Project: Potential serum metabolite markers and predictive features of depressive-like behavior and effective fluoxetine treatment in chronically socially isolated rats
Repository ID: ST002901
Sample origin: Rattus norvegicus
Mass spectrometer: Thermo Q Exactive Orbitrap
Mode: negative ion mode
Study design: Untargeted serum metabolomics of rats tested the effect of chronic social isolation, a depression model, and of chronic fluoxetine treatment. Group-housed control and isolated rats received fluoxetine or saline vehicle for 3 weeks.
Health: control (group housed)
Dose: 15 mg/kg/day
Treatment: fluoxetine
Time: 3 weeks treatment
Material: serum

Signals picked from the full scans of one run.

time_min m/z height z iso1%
12.66 121.0421 1.2e4 - -
12.66 165.0315 1.0e4 - -
12.66 77.0154 9.7e3 - -
12.71 61.9882 3.0e5 - -
12.71 89.0473 8.1e4 - -
12.71 361.0225 3.1e4 - -
12.71 151.0411 2.7e4 - -
12.71 148.9922 2.2e4 - -
12.71 89.0394 1.2e4 - -
12.71 174.0569 7.9e3 - -
12.77 149.0465 2.1e5 - -
12.77 175.0867 2.0e5 - -
12.77 132.0808 1.7e5 - -
12.77 157.0627 1.4e5 - -
12.77 210.0656 1.3e5 - -
12.77 133.0154 1.2e5 - -
12.77 632.2049 1.2e5 1 32
12.77 147.0310 1.1e5 - -
12.77 221.0127 9.8e4 - -
12.77 259.0657 7.9e4 - -
12.77 310.0633 7.9e4 - -
12.77 220.0943 7.8e4 - -
12.77 175.0732 7.1e4 - -
12.77 286.1019 6.0e4 - -
12.77 187.0425 5.7e4 - -
12.77 232.0472 5.7e4 - -
12.77 114.0573 5.4e4 - -
12.77 243.9680 4.2e4 - -
12.77 320.0185 3.6e4 - -
12.77 171.9479 2.6e4 - -
12.77 89.0071 2.1e4 - -
12.77 144.0313 1.8e4 - -
12.77 234.0443 1.6e4 - -
12.77 186.0464 1.3e4 - -
12.77 114.0290 1.3e4 - -
12.77 99.9267 1.2e4 - -
12.77 139.0048 1.2e4 - -
12.77 224.0497 1.1e4 - -
12.82 149.9955 4.7e5 - -
12.82 89.0226 4.0e5 - -
12.82 71.0139 1.6e5 - -
12.82 286.0601 9.1e4 - -
12.82 251.0773 3.5e4 - -
12.82 226.0838 3.5e4 - -
12.82 244.0938 3.3e4 - -
12.82 185.0130 3.2e4 - -
12.82 378.0507 3.0e4 - -
12.82 540.3305 2.4e4 - -
12.82 284.1251 2.3e4 - -
12.82 111.0101 2.2e4 - -
12.82 171.0421 2.2e4 - -
12.82 354.0898 1.9e4 - -
12.82 172.0988 1.5e4 - -
12.82 94.0054 1.2e4 - -
12.82 124.0164 1.1e4 - -
12.82 97.0302 8.0e3 - -
12.88 134.8663 4.5e5 - -
12.88 136.8643 1.6e5 - -
12.88 102.9499 1.2e5 - -
12.88 235.9264 9.8e4 - -
12.88 89.0471 7.7e4 - -
12.88 188.9339 7.1e4 - -
12.88 189.9323 6.4e4 - -
12.88 258.9157 5.0e4 - -
12.88 174.9569 4.9e4 - -
12.88 194.9248 3.9e4 - -
12.88 138.8613 3.4e4 - -
12.88 98.9078 2.2e4 - -
12.88 529.7545 2.0e4 2 57
12.88 173.1191 8.4e3 - -
12.88 106.0058 8.3e3 - -
12.93 97.0127 8.3e4 - -
12.93 154.9973 8.8e3 - -
12.93 259.0932 8.4e3 - -
12.99 268.0859 1.5e5 - -
12.99 155.0473 3.2e4 - -
12.99 266.0881 1.6e4 - -
12.99 318.1493 9.2e3 - -
12.99 164.0477 7.9e3 - -
12.99 160.0448 6.9e3 - -
13.04 296.0863 2.2e5 1 12
13.04 303.1309 2.0e5 1 14
13.04 401.2153 1.3e5 - -
13.04 89.0479 5.6e4 - -
13.04 282.0359 5.6e4 - -
13.04 364.0739 5.4e4 - -
13.04 220.0079 4.8e4 - -
13.04 129.0206 4.2e4 - -
13.04 178.0729 4.0e4 - -
13.04 256.0939 3.9e4 - -
13.04 280.0285 3.5e4 - -
13.04 432.0609 2.5e4 - -
13.04 112.9912 2.0e4 - -
13.04 209.0558 1.3e4 - -
13.04 208.0832 9.0e3 - -
13.04 227.0665 8.0e3 - -
13.04 116.0446 7.4e3 - -
13.04 342.9568 7.1e3 - -
13.10 126.9373 2.5e5 1 3
13.10 233.0782 2.4e5 - -
13.10 73.9707 1.0e5 - -
13.10 89.0342 6.1e4 - -
13.10 255.0601 3.6e4 - -
13.10 122.0009 1.6e4 - -
13.10 234.0234 9.7e3 - -
13.10 85.9987 8.9e3 - -
13.10 265.1480 7.0e3 - -
13.15 86.0002 2.3e5 - -
13.15 116.9085 1.3e5 - -
13.15 140.0365 2.3e4 - -
13.15 160.8979 1.9e4 - -
13.15 267.0721 1.5e4 - -
13.15 309.1303 1.3e4 - -
13.15 126.9063 1.3e4 - -
13.15 802.5608 1.2e4 - -
13.15 123.0100 1.1e4 - -
13.15 152.0363 9.8e3 - -
13.15 564.3307 9.2e3 - -
13.15 452.9221 9.1e3 - -
13.15 387.1144 9.1e3 - -
13.15 181.0618 8.2e3 - -
13.21 129.9769 8.7e4 - -
13.21 293.0814 6.3e4 - -
13.21 131.0474 6.2e4 - -
13.21 236.0780 2.0e4 - -
13.21 217.0301 1.9e4 - -
13.21 651.3162 1.6e4 - -
13.21 250.0182 1.6e4 - -
13.21 114.0291 9.5e3 - -
13.21 146.0259 8.9e3 - -
13.27 135.0312 4.0e5 - -
13.27 89.0339 3.5e4 - -
13.27 228.0632 3.0e4 - -
13.27 362.8753 2.9e4 1 22
13.27 197.0229 1.6e4 - -
13.27 180.8795 1.3e4 - -
13.27 142.9829 1.1e4 - -
13.27 146.9625 8.2e3 - -
13.27 541.3333 7.5e3 - -
13.27 123.0214 7.5e3 - -
13.32 129.0570 3.6e5 - -
13.32 314.0187 5.7e4 1 11
13.32 140.9873 5.0e4 - -
13.32 215.0334 4.8e4 - -
13.32 172.9587 4.8e4 - -
13.32 262.9895 4.1e4 - -
13.32 69.0094 1.5e4 - -
13.32 205.0835 1.2e4 - -
13.32 235.9539 1.1e4 - -
13.32 232.9250 1.0e4 - -
13.32 132.0678 1.0e4 - -
13.38 275.0319 2.2e5 - -
13.38 71.0139 1.6e5 - -
13.38 83.0255 8.4e4 - -
13.38 124.0086 5.7e4 - -
13.38 138.0320 3.3e4 - -
13.38 178.8813 3.0e4 - -
13.38 296.0080 2.5e4 - -
13.38 258.0748 1.3e4 - -
13.38 208.9351 1.2e4 - -
13.38 336.1413 1.1e4 - -
13.38 308.9960 1.1e4 - -
13.38 162.0207 9.8e3 - -
13.38 213.9111 8.8e3 - -
13.43 89.0477 7.5e4 - -
13.43 239.0347 5.9e4 - -
13.43 286.1770 5.8e4 - -
13.43 241.1309 2.9e4 - -
13.43 158.9794 1.7e4 - -
13.43 127.0040 9.3e3 - -
13.43 122.0341 8.6e3 - -
13.43 204.0486 7.2e3 - -
13.49 666.3211 1.3e5 2 58
13.49 696.3273 7.0e4 2 77
13.49 260.0887 2.5e4 - -
13.49 88.0412 1.4e4 - -
13.49 171.9873 1.0e4 - -
13.49 312.1299 1.0e4 - -
13.54 580.2787 2.0e5 2 62
13.54 648.1997 7.6e4 1 31
13.54 121.9454 2.1e4 - -
13.54 188.9870 2.0e4 - -
13.54 187.0087 2.0e4 - -
13.54 77.0155 1.3e4 - -
13.54 428.9614 1.1e4 - -
13.54 269.0255 1.1e4 - -
13.60 89.0470 7.7e4 - -
13.60 641.7940 5.6e4 2 56
13.60 89.0161 5.0e4 - -
13.60 307.1144 2.3e4 - -
13.60 653.2855 1.6e4 - -
13.60 118.0173 1.1e4 - -
13.60 217.0832 1.0e4 - -
13.60 164.8919 7.9e3 - -
13.60 108.0467 7.7e3 - -
13.60 306.9992 7.5e3 - -
13.60 472.9874 7.1e3 - -
13.65 61.9882 4.6e5 - -
13.65 94.9258 1.4e4 - -
13.65 244.0939 1.2e4 - -
13.71 146.9671 3.8e5 - -
13.71 775.3621 1.7e5 2 70
13.71 119.9483 4.3e4 - -
13.71 72.9932 3.6e4 - -
13.71 360.9742 2.5e4 - -
13.71 337.0129 1.5e4 - -
13.71 197.9638 1.4e4 - -
13.71 324.9239 1.2e4 - -
13.71 238.9321 1.1e4 - -
13.71 266.0879 1.1e4 - -
13.71 405.0002 9.8e3 - -
13.71 496.9487 9.0e3 - -
13.76 174.0028 4.1e5 - -
13.76 129.0570 3.7e5 - -
13.76 258.0386 7.0e4 - -
13.76 146.9842 5.5e4 - -
13.76 89.0345 5.1e4 - -
13.76 161.0577 3.9e4 - -
13.76 242.0521 3.6e4 - -
13.76 110.9866 2.5e4 - -
13.76 154.9485 2.3e4 - -
13.76 171.0074 2.1e4 - -
13.76 160.8431 2.0e4 - -
13.76 74.0249 1.5e4 - -
13.76 259.1199 1.3e4 - -
13.76 180.0787 9.8e3 - -
13.76 786.8531 8.6e3 - -
13.76 135.0213 7.7e3 - -
13.76 123.0294 7.1e3 - -
13.76 282.9575 6.8e3 - -
13.82 129.0206 3.5e4 - -
13.82 215.0104 8.1e3 - -
13.82 72.0172 7.3e3 - -
13.87 333.0591 1.9e5 - -
13.87 506.0628 2.0e4 - -
13.87 277.0540 1.0e4 - -
13.87 146.0372 7.5e3 - -
13.93 356.0988 5.5e4 - -
13.93 438.0754 4.2e4 - -
13.93 247.0436 3.7e4 - -
13.93 414.1146 3.0e4 - -
13.93 188.9213 1.2e4 - -
13.93 261.0590 1.1e4 - -
13.93 197.0560 1.1e4 - -
13.93 118.0605 9.6e3 - -
13.93 187.0232 8.9e3 - -
13.98 370.0882 2.6e5 1 11
13.98 559.2036 2.6e5 1 21
13.98 346.1271 1.8e5 1 13
13.98 157.8731 7.6e4 - -
13.98 627.1914 7.4e4 1 24
13.98 292.0722 6.8e4 - -
13.98 319.0911 5.3e4 - -
13.98 168.0440 4.1e4 - -
13.98 93.0101 3.3e4 - -
13.98 75.5268 3.1e4 - -
13.98 78.9580 2.6e4 - -
13.98 152.9969 2.5e4 - -
13.98 695.1786 2.2e4 - -
13.98 294.0690 2.1e4 - -
13.98 186.9236 1.8e4 - -
13.98 671.2177 1.5e4 - -
13.98 243.0768 1.4e4 - -
13.98 402.0253 1.4e4 - -
13.98 204.0485 1.3e4 - -
13.98 448.0314 1.3e4 - -
13.98 78.9594 1.2e4 - -
13.98 150.0500 1.1e4 - -
13.98 112.0417 1.1e4 - -
13.98 77.0154 1.0e4 - -
13.98 121.0722 9.5e3 - -
13.98 75.9666 8.8e3 - -
13.98 191.9946 8.1e3 - -
13.98 180.9245 8.1e3 - -
13.98 163.0411 7.9e3 - -
14.04 89.0464 4.6e4 - -
14.04 163.9093 2.5e4 - -
14.04 89.0427 2.0e4 - -
14.04 482.1014 1.6e4 - -
14.04 165.9067 1.4e4 - -
14.04 360.0594 1.3e4 - -
14.04 140.0113 9.9e3 - -
14.04 127.0047 9.0e3 - -
14.04 160.0626 7.2e3 - -
14.09 89.0280 2.5e5 - -
14.09 155.8753 1.6e5 - -
14.09 89.0307 5.3e4 - -
14.09 159.8704 2.5e4 - -
14.09 110.0010 1.1e4 - -
14.14 89.0342 5.7e4 - -
14.14 230.9969 4.8e4 - -
14.14 89.0380 1.6e4 - -
14.14 238.9499 1.4e4 - -
14.14 199.0231 1.2e4 - -
14.14 550.0894 9.2e3 - -
14.14 124.0164 8.9e3 - -
14.20 135.0312 2.6e5 - -
14.20 129.0206 3.4e4 - -
14.20 124.0085 3.2e4 - -
14.20 187.0088 1.4e4 - -
14.20 152.0033 1.3e4 - -
14.20 129.9375 9.6e3 - -
14.20 384.9352 9.0e3 - -
14.20 123.9477 8.2e3 - -
14.25 101.0254 4.1e5 - -
14.25 237.0554 6.7e4 - -
14.25 172.9586 4.0e4 - -
14.25 711.8296 3.5e4 2 61
14.25 220.0079 2.7e4 - -
14.25 195.9927 2.5e4 - -
14.25 148.9810 2.3e4 - -
14.25 154.9485 1.8e4 - -
14.25 280.0284 1.2e4 - -
14.25 77.0156 1.1e4 - -
14.25 128.0543 1.0e4 - -
14.25 324.9239 9.9e3 - -
14.25 229.9373 9.0e3 - -
14.25 108.0467 8.5e3 - -
14.31 75.0090 4.0e5 - -
14.31 71.0139 1.3e5 - -
14.31 221.0127 5.8e4 - -
14.31 262.9894 3.6e4 - -
14.31 235.9538 1.3e4 - -
14.31 186.0464 1.2e4 - -
14.31 337.0127 1.2e4 - -
14.31 238.9319 1.1e4 - -
14.31 153.0316 1.1e4 - -
14.31 308.9963 8.4e3 - -
14.31 232.9754 8.2e3 - -
14.31 232.9251 8.0e3 - -
14.31 217.9745 7.6e3 - -
14.31 564.3307 7.6e3 - -
14.31 256.9370 7.5e3 - -
14.31 114.0290 7.3e3 - -
14.31 134.0373 7.0e3 - -
14.36 129.0570 4.0e5 - -
14.36 211.9140 2.4e4 - -
14.36 360.9740 2.0e4 - -
14.36 213.9111 1.6e4 - -
14.36 269.0254 1.4e4 - -
14.36 405.0003 9.5e3 - -
14.36 282.9575 7.7e3 - -
14.36 83.0144 7.0e3 - -
14.42 227.1155 3.4e5 - -
14.42 208.9351 1.4e4 - -
14.47 294.1128 4.6e4 - -
14.47 326.9034 9.5e3 - -
14.47 119.0555 8.4e3 - -
14.53 126.9371 3.3e5 - -
14.53 89.0345 5.5e4 - -
14.58 89.0027 7.8e4 - -
14.58 215.0334 4.9e4 - -
14.58 292.9866 2.4e4 - -
14.58 171.9479 1.9e4 - -
14.58 199.9791 1.7e4 - -
14.58 306.9991 8.7e3 - -
14.58 176.0072 8.1e3 - -
14.58 141.0570 7.3e3 - -
14.58 176.8441 7.0e3 - -
14.63 221.9739 3.9e4 - -
14.63 103.9532 1.1e4 - -
14.69 224.0780 9.1e4 - -
14.69 268.1038 7.5e4 - -
14.69 214.0494 5.3e4 - -
14.69 89.0337 4.4e4 - -
14.69 131.0838 1.5e4 - -
14.69 169.0879 1.0e4 - -
14.69 130.9588 8.8e3 - -
14.74 99.9267 8.6e3 - -
14.74 116.0447 7.6e3 - -
14.74 253.1193 7.4e3 - -
14.80 294.9533 1.6e4 - -
14.80 164.0363 9.1e3 - -
14.85 258.1458 5.3e4 - -
14.85 342.9571 7.0e3 - -
14.91 126.9372 3.2e5 - -
14.91 201.1363 2.7e5 1 8
14.91 269.1228 1.8e4 - -
14.91 89.0083 1.6e4 - -
14.91 124.0163 9.0e3 - -
14.91 150.9479 8.7e3 - -
14.91 80.9172 8.3e3 - -
14.96 116.9085 1.8e5 - -
14.96 89.0024 8.1e4 - -
15.02 75.0090 3.5e5 - -
15.02 112.9387 7.1e4 - -
15.02 102.9898 2.9e4 - -
15.02 338.9794 1.6e4 - -
15.02 175.9696 1.3e4 - -
15.02 362.9409 8.3e3 - -
15.07 89.0473 7.9e4 - -
15.07 226.9664 4.1e4 1 12
15.07 270.9921 3.5e4 - -
15.07 272.9589 1.8e4 - -
15.07 379.9964 1.7e4 - -
15.07 129.0057 1.6e4 - -
15.07 406.9673 1.2e4 - -
15.07 244.1303 1.0e4 - -
15.07 383.0059 1.0e4 - -
15.07 270.0111 9.8e3 - -
